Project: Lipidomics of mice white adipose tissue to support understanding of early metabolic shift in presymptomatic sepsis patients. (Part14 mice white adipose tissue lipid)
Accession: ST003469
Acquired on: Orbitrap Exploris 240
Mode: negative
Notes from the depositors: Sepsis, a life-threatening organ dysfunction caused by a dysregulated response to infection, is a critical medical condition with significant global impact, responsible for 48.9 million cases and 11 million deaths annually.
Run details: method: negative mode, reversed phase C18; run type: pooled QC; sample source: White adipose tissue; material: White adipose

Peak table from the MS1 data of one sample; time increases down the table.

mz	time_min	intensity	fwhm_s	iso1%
1279.280	14.43	4.6e5	11	-
1223.225	14.43	4.3e5	5	89
1457.203	14.44	2.0e6	23	139
696.614	14.44	1.3e6	4	50
861.705	14.44	4.8e5	6	-
1463.332	14.45	2.4e6	5	133
1253.213	14.45	1.8e6	23	-
1477.206	14.45	1.2e6	8	-
1372.157	14.45	1.1e6	33	54
1443.242	14.45	1.0e6	6	-
1343.262	14.45	7.5e5	7	59
1410.321	14.45	7.5e5	5	74
1475.214	14.45	7.3e5	8	-
953.232	14.45	6.4e5	6	-
1432.112	14.45	5.6e5	5	-
1084.147	14.45	4.4e5	6	-
1334.366	14.45	3.6e5	5	-
1315.178	14.45	3.5e5	3	-
1217.042	14.45	3.3e5	5	-
1099.272	14.46	3.4e6	4	-
1368.152	14.46	2.7e6	6	-
966.194	14.46	2.1e6	5	80
1396.574	14.46	1.9e6	4	100
1173.289	14.46	1.9e6	4	114
298.047	14.46	1.8e6	4	-
1396.122	14.46	1.4e6	3	-
1395.574	14.46	1.3e6	5	-
203.087	14.46	1.3e6	6	-
878.215	14.46	1.3e6	3	61
1421.347	14.46	1.3e6	4	115
299.043	14.46	1.3e6	4	-
1026.253	14.46	1.2e6	5	99
877.215	14.46	1.1e6	4	-
1025.251	14.46	1.1e6	5	-
875.144	14.46	9.3e5	6	89
1451.271	14.46	8.3e5	3	73
803.197	14.46	8.2e5	4	64
1264.140	14.46	7.4e5	6	85
1408.324	14.46	5.1e5	5	97
349.343	14.46	4.9e5	3	-
203.074	14.46	4.7e5	8	-
227.022	14.46	4.6e5	3	-
349.094	14.46	4.6e5	3	-
1449.247	14.46	4.3e5	5	-
349.592	14.46	4.0e5	3	-
1255.216	14.46	3.7e5	23	-
288.937	14.46	3.6e5	5	-
226.966	14.46	3.4e5	5	-
582.880	14.46	3.3e5	5	-
965.194	14.47	1.6e6	6	-
206.997	14.47	6.1e5	3	-
1314.192	14.47	5.1e5	31	-
1495.264	14.47	4.6e5	6	88
1295.131	14.47	3.3e5	6	-
1225.130	14.47	3.2e5	6	-
1233.256	14.48	3.5e6	6	105
1478.206	14.48	1.1e6	8	68
1474.209	14.48	6.3e5	6	-
1464.204	14.48	4.7e5	16	-
339.200	14.48	3.4e5	90	-
1428.335	14.49	5.3e5	6	83
1011.128	14.49	3.7e5	8	-
1476.213	14.50	1.0e6	9	-
1485.233	14.51	6.1e5	9	140
1435.212	14.51	4.4e5	10	-
1361.208	14.55	1.2e6	6	114
1283.194	14.55	1.0e6	7	111
1425.173	14.55	4.4e5	7	64
1436.210	14.55	4.2e5	10	-
1285.194	14.56	1.6e6	7	83
1313.199	14.57	9.2e5	7	-
1346.164	14.57	4.6e5	7	86
1344.188	14.58	7.4e5	5	-
1254.214	14.59	8.9e5	23	-
1342.197	14.59	8.1e5	5	-
1352.229	14.59	7.2e5	5	-
1029.159	14.59	5.3e5	7	-
1350.233	14.59	4.9e5	5	-
1119.209	14.59	4.2e5	7	-
1331.304	14.60	7.7e5	5	107
1425.340	14.60	5.6e5	5	132
1259.343	14.60	4.5e5	3	94
1488.289	14.60	4.3e5	5	81
1315.206	14.60	3.7e5	9	-
1381.306	14.61	9.8e5	3	-
1332.170	14.61	7.2e5	5	92
724.646	14.61	4.2e5	3	50
1330.174	14.61	3.8e5	5	102
1360.266	14.61	3.8e5	5	-
1097.201	14.62	2.9e6	6	-
1025.162	14.62	1.6e6	7	93
1382.300	14.62	1.4e6	4	110
1343.184	14.62	7.1e5	5	-
1301.243	14.62	6.6e5	6	117
1351.231	14.62	6.3e5	5	-
1223.228	14.62	5.3e5	6	111
1346.194	14.62	3.4e5	3	-
1098.202	14.63	3.3e6	6	96
1225.227	14.63	7.8e5	5	82
736.646	14.65	3.4e5	4	-
